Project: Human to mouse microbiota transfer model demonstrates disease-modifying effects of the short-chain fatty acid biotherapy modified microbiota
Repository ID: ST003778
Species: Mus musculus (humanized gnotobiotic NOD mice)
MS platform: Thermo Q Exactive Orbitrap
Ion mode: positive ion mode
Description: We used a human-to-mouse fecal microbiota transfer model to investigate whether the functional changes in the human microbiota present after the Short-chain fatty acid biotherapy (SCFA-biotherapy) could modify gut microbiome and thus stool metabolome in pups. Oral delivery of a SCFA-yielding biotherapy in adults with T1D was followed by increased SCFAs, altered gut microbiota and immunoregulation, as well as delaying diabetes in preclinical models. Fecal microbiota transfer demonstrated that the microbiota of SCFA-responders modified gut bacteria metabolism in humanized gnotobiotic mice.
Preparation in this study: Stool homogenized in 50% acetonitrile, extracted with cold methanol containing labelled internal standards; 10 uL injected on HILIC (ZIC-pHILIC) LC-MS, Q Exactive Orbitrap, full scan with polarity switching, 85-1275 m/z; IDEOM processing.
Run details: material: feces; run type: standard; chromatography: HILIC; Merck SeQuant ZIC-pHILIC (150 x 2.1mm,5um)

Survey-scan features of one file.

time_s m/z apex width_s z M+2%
628 322.0232 1.3e5 13 - -
628 131.1626 1.1e5 30 - -
629 132.1124 2.2e5 7 - -
629 145.9858 1.5e5 32 - -
629 176.0661 1.3e5 11 - -
629 258.1091 1.2e5 10 - -
629 113.0711 1.1e5 38 - -
630 212.0678 3.1e5 10 - -
630 282.0305 1.9e5 14 - -
630 212.0112 1.4e5 25 - -
630 389.0344 1.1e5 18 - -
631 370.2013 2.0e5 13 - -
631 183.1022 1.0e5 10 - -
631 342.2660 1.0e5 13 - -
632 139.0981 2.1e5 15 - -
632 212.1788 1.8e5 7 - -
632 173.1288 1.7e5 23 - -
632 241.1113 1.6e5 12 - -
633 216.0585 3.3e5 16 - -
633 340.2261 2.4e5 29 - -
633 204.1235 2.0e5 29 - -
633 373.2583 1.3e5 5 - -
633 152.0321 1.3e5 12 - -
633 224.1861 1.2e5 10 - -
634 133.0650 3.8e5 46 - -
634 155.1182 1.3e5 8 - -
635 277.0623 2.0e5 16 - -
636 132.0917 1.8e5 6 - -
636 133.1002 1.1e5 8 - -
636 239.0811 1.1e5 5 - -
636 183.0656 1.1e5 11 - -
637 241.1016 8.0e5 16 1 -
637 323.0627 2.0e5 14 - -
637 413.7910 1.6e5 31 - -
637 450.1944 2.1e5 19 - -
637 213.0644 2.1e5 23 - -
637 209.0924 1.7e5 19 - -
637 129.0660 1.4e5 58 - -
638 222.1128 4.7e5 131 - -
638 259.0645 2.1e5 19 - -
